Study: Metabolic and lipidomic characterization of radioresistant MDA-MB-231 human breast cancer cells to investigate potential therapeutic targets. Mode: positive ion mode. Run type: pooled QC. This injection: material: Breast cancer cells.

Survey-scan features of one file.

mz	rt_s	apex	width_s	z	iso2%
774.5	72	2.1e4	13	-	-
642.1	72	1.7e4	0	-	-
594.5	72	2.9e4	8	-	-
608.9	72	2.7e4	6	-	-
768.5	72	1.8e4	1	-	-
683.9	72	1.5e4	4	-	-
1037.6	72	1.5e4	2	-	-
752.4	72	1.5e4	5	-	-
1035.4	72	2.5e4	2	-	-
748.5	72	1.7e4	8	-	-
772.7	72	1.7e4	4	-	-
1031.5	72	1.6e4	1	-	-
627.1	72	1.6e4	2	-	-
790.2	72	2.0e4	6	-	-
721.6	72	2.0e4	4	-	-
799.3	72	1.7e4	1	-	-
1035.1	72	1.7e4	2	-	-
1037.3	72	1.6e4	9	-	-
611.7	72	1.5e4	2	-	-
609.4	72	2.1e4	4	-	-
595.8	72	1.8e4	3	-	-
762.2	72	1.8e4	1	-	-
704.4	72	1.7e4	8	1	-
747.6	72	1.6e4	8	-	-
730.5	72	1.5e4	4	-	-
579.0	73	2.5e4	7	-	-
1035.5	73	2.2e4	6	-	-
827.6	73	1.5e4	6	-	-
1041.3	73	1.5e4	1	-	-
831.9	73	1.9e4	7	-	-
1033.5	73	1.7e4	12	-	-
808.1	73	1.5e4	3	-	-
591.7	73	1.5e4	2	-	-
783.6	73	1.7e4	6	-	-
1039.4	73	1.6e4	8	-	-
832.2	73	1.6e4	2	-	-
606.6	73	1.5e4	4	-	-
1009.5	73	3.1e4	3	-	-
895.3	73	2.2e4	5	-	-
1168.4	73	2.1e4	10	-	-
504.6	73	1.8e4	4	-	-
631.9	73	1.6e4	1	-	-
615.9	73	1.5e4	5	-	-
746.4	73	2.9e4	4	-	-
734.3	73	2.7e4	2	-	-
703.4	73	2.0e4	12	-	-
577.3	73	1.7e4	5	-	-
1056.0	73	1.7e4	4	-	-
1033.7	73	1.6e4	4	-	-
508.5	73	1.6e4	4	-	-
817.1	73	2.7e4	10	-	-
585.1	73	1.8e4	6	-	-
811.4	73	1.6e4	3	-	-
580.2	73	1.5e4	10	-	-
563.2	73	3.0e4	5	-	-
782.5	73	2.9e4	6	-	-
706.5	73	2.5e4	7	-	-
797.5	73	1.9e4	8	-	-
768.4	73	1.9e4	4	-	-
774.6	73	1.7e4	2	-	-
677.3	73	1.5e4	3	-	-
1167.9	73	1.5e4	5	-	-
720.4	73	3.2e4	2	-	-
576.3	73	2.0e4	1	-	-
944.9	73	1.9e4	3	-	-
687.3	73	1.7e4	11	-	-
834.3	74	2.1e4	12	-	-
565.2	74	1.5e4	1	-	-
687.8	74	1.5e4	4	-	-
820.1	74	3.3e4	2	-	-
747.3	74	1.6e4	6	-	-
627.8	74	1.5e4	3	-	-
578.5	74	2.7e4	8	-	-
721.3	74	2.6e4	7	-	-
759.7	74	2.3e4	2	-	-
577.9	74	1.9e4	2	-	-
1034.2	74	1.7e4	1	-	-
813.4	74	1.6e4	2	-	-
610.7	74	2.9e4	8	-	-
522.5	74	2.1e4	5	-	-
815.6	74	2.0e4	9	-	-
641.9	74	1.7e4	4	-	-
730.4	74	1.5e4	10	-	-
720.4	74	3.1e4	4	-	-
609.1	74	2.9e4	10	-	-
817.3	74	2.4e4	3	-	-
1071.9	74	2.1e4	2	-	-
894.8	74	2.0e4	3	-	-
806.2	74	1.9e4	9	-	-
797.9	74	1.5e4	2	-	-
758.6	74	3.4e4	10	-	-
820.5	74	3.0e4	1	-	-
563.2	74	2.9e4	1	-	-
816.3	74	2.3e4	3	-	-
1009.6	74	2.0e4	2	-	-
598.8	74	1.8e4	6	-	-
773.4	74	1.5e4	5	-	-
594.8	74	3.3e4	12	-	-
1009.9	74	2.9e4	2	-	-
608.5	74	2.7e4	14	-	-
832.9	74	2.4e4	6	-	-
611.7	74	1.5e4	2	-	-
532.3	74	3.0e4	2	-	-
1036.6	74	2.1e4	2	1	-
684.1	74	2.0e4	6	-	-
1044.5	74	1.9e4	3	-	-
813.2	74	1.6e4	1	-	-
583.1	74	1.6e4	1	-	-
816.7	75	2.7e4	14	-	-
835.4	75	2.1e4	2	1	-
843.1	75	2.0e4	4	-	-
811.6	75	1.6e4	8	-	-
1034.6	75	1.5e4	7	-	-
595.7	75	2.0e4	14	-	-
593.4	75	1.9e4	8	-	-
796.4	75	1.9e4	5	-	-
814.3	75	1.8e4	8	-	-
1040.2	75	1.5e4	4	-	-
720.6	75	3.1e4	1	-	-
734.6	75	2.7e4	6	-	-
579.1	75	2.0e4	4	-	-
744.5	75	1.6e4	6	-	-
750.3	75	1.5e4	17	-	-
816.8	75	2.5e4	9	-	-
720.0	75	2.3e4	1	-	-
1168.4	75	2.1e4	3	-	-
594.0	75	2.1e4	4	-	-
624.9	75	1.9e4	15	-	-
796.7	75	1.9e4	9	-	-
798.7	75	1.8e4	4	-	-
821.3	75	2.1e4	7	-	-
832.0	75	2.0e4	3	-	-
825.6	75	1.5e4	4	-	-
608.1	75	2.2e4	7	-	-
774.6	75	1.9e4	4	-	-
792.4	75	1.8e4	6	-	-
895.5	75	2.5e4	6	-	-
799.0	75	1.9e4	9	-	-
1008.5	75	1.6e4	5	-	-
1037.4	75	1.6e4	4	-	-
601.0	75	1.6e4	2	-	-
944.5	75	1.5e4	4	-	-
823.0	76	2.1e4	4	1	-
795.6	76	1.7e4	8	-	-
688.0	76	1.6e4	8	-	-
719.4	76	1.6e4	8	-	-
1088.2	76	1.5e4	3	-	-
1084.0	76	1.5e4	1	-	-
1009.2	76	3.3e4	7	-	-
1009.9	76	3.0e4	4	-	-
785.4	76	2.8e4	9	-	-
985.4	76	2.2e4	7	1	-
508.6	76	2.1e4	5	1	-
806.1	76	2.0e4	2	-	-
805.5	76	1.8e4	3	-	-
768.3	76	1.7e4	4	-	-
832.9	76	2.3e4	11	-	-
809.6	76	1.5e4	5	-	-
592.5	76	2.2e4	9	-	-
896.5	76	1.9e4	6	-	-
615.2	76	1.9e4	2	-	-
747.5	76	1.8e4	9	-	-
769.4	76	1.7e4	2	-	-
718.1	76	1.6e4	3	-	-
795.4	76	1.5e4	7	-	-
834.5	76	1.5e4	3	-	-
734.3	76	2.1e4	3	-	-
810.4	76	1.9e4	3	-	-
1014.7	76	1.8e4	5	-	-
793.4	76	1.6e4	2	-	-
817.9	76	2.8e4	6	-	-
562.8	76	2.7e4	3	-	-
720.0	76	2.1e4	2	-	-
592.9	76	2.8e4	13	-	-
762.0	76	2.0e4	2	-	-
537.1	76	1.6e4	8	-	-
759.0	77	3.0e4	4	-	-
706.5	77	2.3e4	10	-	-
1036.5	77	2.0e4	20	-	-
564.1	77	1.8e4	2	-	-
833.6	77	1.8e4	7	-	-
622.7	77	1.6e4	7	1	-
623.8	77	1.6e4	9	-	-
597.3	77	1.5e4	0	-	-
816.2	77	2.4e4	1	-	-
718.5	77	2.3e4	4	-	-
612.9	77	1.9e4	8	-	-
592.1	77	1.7e4	5	-	-
580.9	77	1.5e4	3	-	-
522.7	77	1.5e4	13	-	-
785.2	77	2.9e4	14	-	-
1071.7	77	2.8e4	1	-	-
986.2	77	2.1e4	3	1	-
1033.9	77	1.8e4	5	-	-
834.5	77	1.6e4	1	-	-
796.1	77	1.6e4	6	-	-
811.8	77	1.5e4	12	-	-
595.6	77	2.3e4	14	-	-
577.9	77	2.1e4	9	-	-
607.1	77	1.9e4	7	-	-
824.1	77	1.8e4	4	-	-
1169.3	77	1.8e4	4	-	-
597.0	77	1.7e4	1	-	-
1035.7	77	1.7e4	1	-	-
825.8	77	1.5e4	6	-	-
931.7	77	1.5e4	1	-	-
563.1	77	3.4e4	5	-	-
595.1	77	2.8e4	3	-	-
822.2	77	2.6e4	3	-	-
746.5	77	2.4e4	3	-	-
537.0	77	1.7e4	7	-	-
679.9	77	1.7e4	4	-	-
813.5	77	1.7e4	10	-	-
680.1	77	1.6e4	5	-	-
768.4	77	2.7e4	4	-	-
623.2	77	1.5e4	6	-	-
1041.5	77	1.5e4	9	-	-
594.3	77	3.0e4	2	-	-
792.7	77	1.8e4	6	1	-
615.2	77	1.6e4	2	-	-
1014.4	77	2.2e4	3	-	-
626.9	77	2.1e4	17	-	-
985.1	77	2.1e4	8	-	-
810.4	77	2.0e4	7	-	-
834.1	77	1.9e4	8	-	-
643.0	77	1.5e4	5	-	-
823.4	78	2.1e4	5	-	-
584.8	78	2.0e4	3	-	-
627.1	78	1.9e4	6	-	-
614.8	78	1.9e4	11	-	-
687.0	78	1.5e4	12	-	-
790.3	78	2.2e4	7	1	-
613.3	78	1.9e4	2	-	-
598.8	78	1.8e4	8	-	-
794.4	78	1.7e4	6	-	-
719.6	78	1.7e4	2	-	-
579.7	78	1.6e4	7	-	-
748.1	78	1.5e4	3	-	-
785.6	78	3.4e4	8	-	-
624.6	78	1.8e4	10	-	-
895.7	78	2.6e4	5	-	-
1014.2	78	2.5e4	9	-	-
684.0	78	2.0e4	4	-	-
793.3	78	1.8e4	1	-	-
799.7	78	1.7e4	1	-	-
735.4	78	1.5e4	6	-	-
720.3	78	3.2e4	3	1	-
609.8	78	2.7e4	10	-	-
532.2	78	2.6e4	2	-	-
814.5	78	1.8e4	6	-	-
783.5	78	1.8e4	4	-	-
744.5	78	1.6e4	7	-	-
828.6	78	1.6e4	9	1	-
522.9	78	1.7e4	3	-	-
835.0	78	1.6e4	4	-	-
611.3	78	2.6e4	1	-	-
808.5	78	2.1e4	6	-	-
834.9	78	2.1e4	8	-	-
576.6	78	2.0e4	17	-	-
734.7	78	1.8e4	1	-	-
811.5	78	1.6e4	2	-	-
805.0	78	2.6e4	7	-	-
896.1	78	2.2e4	0	-	-
822.8	78	2.2e4	14	-	-
894.9	78	1.9e4	4	-	-
630.8	78	1.6e4	5	-	-
769.3	78	1.6e4	7	-	-
734.6	78	2.7e4	3	-	-
685.1	78	1.6e4	3	-	-
777.2	78	1.5e4	6	-	-
784.3	79	2.5e4	2	-	-
762.5	79	2.7e4	7	-	-
610.9	79	2.6e4	4	-	-
564.2	79	2.3e4	6	1	-
774.4	79	2.1e4	2	-	-
834.8	79	2.0e4	7	-	-
703.5	79	1.9e4	10	-	-
775.0	79	1.9e4	20	-	-
784.5	79	3.0e4	10	-	-
1035.8	79	2.0e4	14	-	-
504.6	79	1.6e4	4	-	-
756.5	79	1.5e4	8	-	-
579.5	79	1.5e4	4	-	-
816.0	79	2.3e4	8	-	-
798.7	79	1.8e4	3	-	-
577.7	79	1.7e4	1	-	-
607.6	79	1.5e4	4	-	-
734.4	79	2.4e4	3	-	-
1155.5	79	1.5e4	3	-	-
616.7	79	1.5e4	14	-	-
824.7	79	2.0e4	13	-	-
576.4	79	2.0e4	8	-	-
790.9	79	1.7e4	10	-	-
986.0	79	1.6e4	6	-	-
732.1	79	2.4e4	1	-	-
1034.3	79	2.0e4	6	-	-
706.5	79	1.9e4	5	-	-
790.2	79	1.8e4	5	-	-
642.1	79	1.6e4	2	-	-
1033.9	79	1.6e4	9	-	-
578.0	79	2.8e4	2	-	-
1168.1	79	2.0e4	5	1	-
798.1	79	1.8e4	6	-	-
748.8	79	1.6e4	3	-	-
943.9	79	1.6e4	8	-	-
759.8	80	2.5e4	4	-	-
585.3	80	1.7e4	5	-	-
748.4	80	1.7e4	7	-	-
592.1	80	1.6e4	3	-	-
639.3	80	1.5e4	2	-	-
796.7	80	1.5e4	7	-	-
780.4	80	1.5e4	7	-	-
1037.9	80	1.5e4	1	-	-
563.1	80	3.3e4	3	-	-
625.0	80	1.7e4	8	-	-
796.2	80	1.7e4	4	-	-
596.0	80	1.6e4	2	-	-
1041.7	80	1.5e4	17	1	-
594.5	80	3.1e4	5	-	-
522.2	80	1.8e4	4	-	-
684.0	80	1.7e4	6	-	-
759.5	80	3.1e4	6	-	-
1010.1	80	2.9e4	3	-	-
704.5	80	2.0e4	11	-	-
612.3	80	1.9e4	10	-	-
1034.6	80	1.7e4	2	1	-
625.9	80	1.6e4	10	-	-
775.0	80	2.2e4	2	-	-
685.9	80	1.7e4	8	-	-
747.4	80	1.7e4	9	-	-
806.6	80	1.7e4	7	-	-
707.6	80	2.0e4	5	-	-
814.2	80	1.8e4	4	-	-
783.1	80	1.7e4	2	-	-
896.4	80	1.6e4	3	-	-
944.0	80	1.5e4	1	-	-
610.7	80	3.0e4	4	-	-
733.5	80	2.8e4	4	-	-
609.2	80	2.8e4	5	-	-
776.2	80	2.0e4	4	-	-
797.4	80	1.7e4	8	-	-
806.1	80	1.7e4	9	-	-
718.5	80	2.0e4	8	-	-
591.2	80	1.8e4	9	-	-
758.6	81	3.3e4	2	-	-
610.4	81	3.2e4	19	-	-
784.1	81	2.2e4	3	-	-
578.1	81	2.1e4	1	-	-
820.1	81	3.1e4	7	-	-
805.0	81	2.5e4	5	-	-
504.5	81	2.1e4	5	-	-
772.5	81	1.9e4	12	-	-
533.2	81	1.6e4	5	-	-
734.5	81	2.4e4	3	-	-
782.5	81	2.3e4	8	-	-
783.5	81	2.1e4	10	-	-
792.6	81	2.0e4	5	-	-
685.0	81	1.9e4	4	-	-
985.2	81	1.9e4	12	-	-
608.2	81	1.8e4	6	-	-
1168.3	81	1.8e4	7	-	-
773.7	81	1.6e4	5	-	-
615.0	81	2.0e4	8	-	-
843.0	81	1.6e4	8	-	-
1041.9	81	1.5e4	8	-	-
578.6	81	2.8e4	14	-	-
817.6	81	2.4e4	8	-	-
814.8	81	2.4e4	13	-	-
895.6	81	2.3e4	12	-	-
564.3	81	1.8e4	2	-	-
822.7	81	1.6e4	1	-	-
1168.8	81	1.6e4	3	-	-
721.4	81	1.8e4	6	-	-
724.3	81	1.6e4	1	-	-
841.7	81	1.6e4	2	-	-
809.2	81	1.6e4	3	-	-
1008.2	81	1.5e4	6	-	-
690.3	81	1.5e4	3	-	-
563.1	81	3.2e4	2	-	-
578.4	81	2.5e4	6	-	-
532.1	81	2.3e4	4	-	-
824.9	81	2.1e4	3	-	-
626.9	81	2.0e4	11	-	-
828.2	81	1.5e4	4	-	-
592.6	82	2.7e4	10	-	-
746.4	82	2.7e4	8	-	-
1014.4	82	2.4e4	8	-	-
768.4	82	2.1e4	4	-	-
599.0	82	1.6e4	4	-	-
1042.3	82	1.5e4	3	-	-
522.7	82	1.5e4	2	-	-
594.7	82	3.5e4	9	-	-
805.0	82	2.2e4	4	-	-
590.7	82	1.8e4	9	-	-
776.7	82	1.5e4	10	-	-
816.7	82	2.7e4	4	-	-
704.5	82	2.2e4	4	-	-
584.7	82	1.5e4	3	-	-
1009.2	82	3.1e4	5	-	-
585.1	82	2.4e4	16	1	-
